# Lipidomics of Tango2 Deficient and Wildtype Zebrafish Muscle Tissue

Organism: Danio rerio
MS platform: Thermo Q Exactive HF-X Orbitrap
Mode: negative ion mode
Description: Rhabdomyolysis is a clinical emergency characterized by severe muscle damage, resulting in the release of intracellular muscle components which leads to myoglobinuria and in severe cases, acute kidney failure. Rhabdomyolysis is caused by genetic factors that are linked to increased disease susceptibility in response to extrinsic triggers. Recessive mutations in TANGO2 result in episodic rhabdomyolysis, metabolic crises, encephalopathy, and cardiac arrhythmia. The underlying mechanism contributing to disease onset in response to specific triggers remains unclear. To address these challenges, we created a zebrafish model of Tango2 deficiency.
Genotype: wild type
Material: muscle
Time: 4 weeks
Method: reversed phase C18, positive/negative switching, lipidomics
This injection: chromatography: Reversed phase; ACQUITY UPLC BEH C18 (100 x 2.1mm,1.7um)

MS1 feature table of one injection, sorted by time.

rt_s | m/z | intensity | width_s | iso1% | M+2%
252 | 505.155 | 2.6e5 | 12 | - | -
254 | 862.612 | 9.0e5 | 32 | 42 | -
254 | 418.301 | 8.8e5 | 22 | - | -
254 | 453.107 | 3.8e5 | 17 | - | -
254 | 846.083 | 3.2e5 | 80 | - | -
254 | 481.391 | 3.1e5 | 35 | - | -
254 | 468.132 | 2.7e5 | 13 | - | -
254 | 451.019 | 2.6e5 | 30 | - | -
255 | 271.228 | 4.0e5 | 20 | - | -
257 | 301.688 | 4.7e5 | 19 | - | -
257 | 565.449 | 2.5e5 | 22 | - | -
258 | 492.069 | 3.4e6 | 15 | 24 | 8
258 | 498.104 | 1.3e6 | 16 | 30 | 70
258 | 780.341 | 7.9e5 | 13 | 57 | 66
258 | 550.085 | 5.1e5 | 16 | - | -
258 | 463.209 | 5.0e5 | 12 | - | -
258 | 514.168 | 3.8e5 | 13 | - | -
258 | 455.105 | 3.4e5 | 13 | - | -
258 | 446.133 | 2.4e5 | 13 | - | -
258 | 861.611 | 2.1e5 | 13 | - | -
260 | 218.920 | 8.8e5 | 25 | - | -
260 | 427.159 | 8.1e5 | 16 | - | -
260 | 548.087 | 6.5e5 | 18 | - | -
260 | 486.080 | 6.0e5 | 19 | - | -
260 | 512.156 | 5.2e5 | 16 | - | -
260 | 481.203 | 5.1e5 | 6 | - | -
260 | 428.164 | 4.8e5 | 15 | - | -
260 | 508.133 | 4.0e5 | 7 | - | -
260 | 518.162 | 3.7e5 | 15 | - | -
260 | 470.126 | 2.1e5 | 15 | - | -
261 | 421.369 | 4.9e5 | 17 | - | -
261 | 521.022 | 2.2e5 | 20 | - | -
263 | 681.047 | 3.9e5 | 196 | - | -
263 | 460.155 | 3.1e5 | 95 | - | -
264 | 863.626 | 2.5e5 | 23 | - | -
266 | 437.365 | 1.1e6 | 40 | 35 | -
266 | 544.178 | 3.7e5 | 16 | - | -
267 | 388.044 | 3.0e5 | 12 | - | -
268 | 863.533 | 9.8e5 | 16 | - | -
268 | 880.147 | 3.9e5 | 16 | - | -
268 | 390.041 | 3.0e5 | 6 | - | -
268 | 261.893 | 2.7e5 | 16 | - | -
268 | 669.053 | 2.2e5 | 7 | - | -
270 | 542.181 | 5.0e5 | 13 | - | -
270 | 455.375 | 4.9e5 | 23 | - | -
270 | 453.396 | 4.3e5 | 34 | - | -
270 | 882.145 | 3.2e5 | 14 | - | -
270 | 294.183 | 3.0e5 | 82 | - | -
270 | 461.003 | 2.9e5 | 56 | - | -
270 | 254.987 | 2.5e5 | 11 | - | -
270 | 248.996 | 2.3e5 | 20 | - | -
270 | 403.159 | 2.3e5 | 14 | - | -
271 | 863.544 | 8.1e5 | 10 | - | -
271 | 440.384 | 2.6e5 | 12 | - | -
273 | 450.300 | 5.5e5 | 13 | - | -
273 | 888.066 | 3.4e5 | 90 | - | -
273 | 481.010 | 2.6e5 | 20 | - | -
273 | 247.000 | 2.3e5 | 19 | - | -
273 | 425.004 | 2.3e5 | 9 | - | -
274 | 218.926 | 3.9e5 | 27 | - | -
274 | 411.006 | 2.7e5 | 39 | - | -
274 | 420.991 | 2.6e5 | 42 | - | -
274 | 462.080 | 2.2e5 | 13 | - | -
274 | 861.056 | 2.2e5 | 12 | - | -
276 | 474.104 | 4.6e5 | 16 | - | -
276 | 560.043 | 2.7e5 | 25 | - | -
277 | 490.113 | 1.2e6 | 20 | - | -
277 | 414.060 | 9.8e5 | 17 | - | -
277 | 862.629 | 6.5e5 | 23 | - | -
277 | 464.164 | 5.6e5 | 14 | - | -
277 | 353.143 | 4.4e5 | 11 | - | -
277 | 530.168 | 4.3e5 | 16 | - | -
277 | 465.396 | 4.1e5 | 50 | - | -
277 | 418.054 | 3.4e5 | 16 | - | -
277 | 473.306 | 3.2e5 | 16 | - | -
277 | 218.909 | 2.3e5 | 17 | - | -
277 | 524.087 | 2.2e5 | 11 | - | -
278 | 303.234 | 2.9e6 | 13 | 21 | -
278 | 464.075 | 2.8e6 | 16 | 28 | 93
278 | 416.057 | 8.6e5 | 16 | - | -
278 | 468.069 | 8.1e5 | 16 | 29 | -
278 | 562.196 | 2.6e5 | 13 | - | -
278 | 369.302 | 2.4e5 | 30 | - | -
278 | 466.162 | 2.2e5 | 11 | - | -
280 | 494.107 | 7.4e5 | 32 | - | -
280 | 201.802 | 7.3e5 | 53 | - | -
280 | 651.057 | 5.3e5 | 57 | - | -
280 | 474.193 | 4.5e5 | 14 | - | -
281 | 492.110 | 1.3e6 | 30 | - | -
281 | 490.091 | 1.1e6 | 14 | - | -
281 | 533.257 | 7.4e5 | 14 | 31 | -
281 | 458.130 | 5.6e5 | 18 | - | -
281 | 495.407 | 4.7e5 | 27 | - | -
281 | 494.086 | 3.0e5 | 14 | - | -
281 | 467.375 | 2.5e5 | 23 | - | -
283 | 411.349 | 2.6e6 | 17 | 26 | -
283 | 383.104 | 8.6e5 | 28 | - | -
283 | 553.450 | 3.6e5 | 30 | - | -
283 | 614.220 | 3.1e5 | 15 | - | -
283 | 496.104 | 2.7e5 | 37 | - | -
283 | 218.980 | 2.6e5 | 94 | - | -
283 | 320.997 | 2.3e5 | 16 | - | -
283 | 285.244 | 2.2e5 | 11 | - | -
284 | 862.586 | 7.9e5 | 8 | - | -
284 | 536.214 | 4.1e5 | 17 | - | -
284 | 491.116 | 3.1e5 | 21 | - | -
284 | 431.012 | 3.0e5 | 18 | - | -
284 | 612.224 | 3.0e5 | 14 | - | -
284 | 495.109 | 2.4e5 | 16 | - | -
285 | 381.107 | 1.2e6 | 28 | - | -
285 | 859.506 | 5.2e5 | 7 | - | -
285 | 452.140 | 3.3e5 | 14 | - | -
285 | 349.242 | 3.0e5 | 8 | - | -
285 | 493.113 | 3.0e5 | 28 | - | -
285 | 538.212 | 2.7e5 | 14 | - | -
285 | 373.010 | 2.2e5 | 24 | - | -
287 | 594.379 | 6.4e5 | 17 | - | -
287 | 534.358 | 5.2e5 | 15 | - | -
288 | 451.380 | 1.6e6 | 23 | 31 | -
288 | 492.088 | 9.0e5 | 15 | - | -
288 | 478.156 | 4.9e5 | 17 | - | -
290 | 329.249 | 5.5e5 | 13 | - | -
290 | 371.067 | 3.2e5 | 11 | - | -
290 | 491.095 | 2.9e5 | 8 | - | -
290 | 440.997 | 2.4e5 | 14 | - | -
291 | 283.265 | 9.3e5 | 24 | - | -
291 | 484.145 | 6.8e5 | 17 | - | -
291 | 862.632 | 6.2e5 | 23 | 39 | -
291 | 490.180 | 5.3e5 | 14 | - | -
291 | 501.017 | 2.3e5 | 7 | - | -
291 | 385.010 | 2.2e5 | 10 | - | -
292 | 516.128 | 2.1e6 | 24 | 29 | 92
292 | 500.209 | 6.3e5 | 10 | - | -
292 | 455.411 | 2.3e5 | 14 | - | -
294 | 461.117 | 1.8e6 | 17 | 39 | 21
294 | 395.354 | 1.4e6 | 21 | 31 | -
294 | 218.914 | 1.2e6 | 16 | - | -
294 | 520.122 | 7.2e5 | 21 | 21 | -
294 | 683.048 | 5.5e5 | 34 | - | -
294 | 491.189 | 4.8e5 | 18 | - | -
294 | 483.406 | 3.0e5 | 18 | - | -
294 | 537.453 | 3.0e5 | 11 | - | -
294 | 411.006 | 2.9e5 | 77 | - | -
294 | 228.990 | 2.3e5 | 24 | - | -
295 | 407.122 | 2.1e6 | 26 | 24 | 63
295 | 370.994 | 3.3e5 | 182 | - | -
295 | 387.025 | 2.7e5 | 60 | - | -
297 | 279.233 | 1.2e6 | 14 | - | -
297 | 863.531 | 9.6e5 | 23 | - | -
297 | 745.612 | 8.9e5 | 20 | 38 | -
297 | 527.166 | 8.5e5 | 14 | - | -
297 | 735.584 | 7.4e5 | 41 | - | -
297 | 500.087 | 4.2e5 | 13 | - | -
297 | 769.530 | 4.0e5 | 18 | - | -
297 | 469.391 | 3.7e5 | 30 | - | -
297 | 548.299 | 3.4e5 | 10 | - | -
297 | 619.298 | 2.7e5 | 16 | - | -
297 | 452.101 | 2.5e5 | 13 | - | -
297 | 549.454 | 2.5e5 | 19 | - | -
297 | 669.052 | 2.4e5 | 26 | - | -
298 | 444.069 | 1.4e6 | 16 | 21 | -
298 | 379.159 | 9.0e5 | 13 | 24 | -
298 | 474.287 | 4.7e5 | 21 | - | -
298 | 450.104 | 4.4e5 | 11 | - | -
298 | 586.152 | 3.6e5 | 10 | - | -
298 | 438.080 | 3.4e5 | 11 | - | -
298 | 523.438 | 3.3e5 | 21 | - | -
298 | 762.603 | 3.1e5 | 50 | - | -
298 | 326.188 | 2.3e5 | 14 | - | -
300 | 548.178 | 9.2e5 | 16 | - | -
300 | 651.325 | 6.9e5 | 14 | - | -
300 | 550.175 | 6.2e5 | 13 | - | -
300 | 297.153 | 3.2e5 | 45 | - | -
300 | 584.155 | 3.2e5 | 10 | - | -
300 | 451.019 | 2.5e5 | 57 | - | -
301 | 523.172 | 2.2e6 | 14 | 26 | 89
301 | 795.548 | 3.8e5 | 6 | - | -
301 | 736.588 | 3.5e5 | 37 | - | -
301 | 264.991 | 2.8e5 | 77 | - | -
301 | 242.176 | 2.4e5 | 45 | - | -
301 | 565.448 | 2.3e5 | 27 | - | -
302 | 414.166 | 3.0e6 | 16 | 20 | 57
302 | 862.613 | 9.0e5 | 14 | - | -
302 | 506.326 | 5.3e5 | 17 | - | -
302 | 397.370 | 3.9e5 | 20 | - | -
302 | 535.438 | 3.3e5 | 57 | - | -
302 | 485.200 | 3.3e5 | 13 | - | -
302 | 794.078 | 3.2e5 | 27 | - | -
302 | 266.987 | 2.6e5 | 44 | - | -
302 | 497.224 | 2.4e5 | 14 | - | -
304 | 567.465 | 2.3e5 | 16 | - | -
308 | 425.365 | 1.0e6 | 20 | 36 | -
308 | 506.167 | 4.4e5 | 19 | - | -
308 | 402.059 | 3.4e5 | 13 | - | -
310 | 341.003 | 3.6e5 | 143 | - | -
310 | 525.417 | 2.5e5 | 16 | - | -
310 | 460.155 | 2.4e5 | 80 | - | -
311 | 741.501 | 5.9e5 | 14 | - | -
311 | 508.164 | 3.0e5 | 14 | - | -
313 | 329.249 | 1.9e6 | 13 | 31 | -
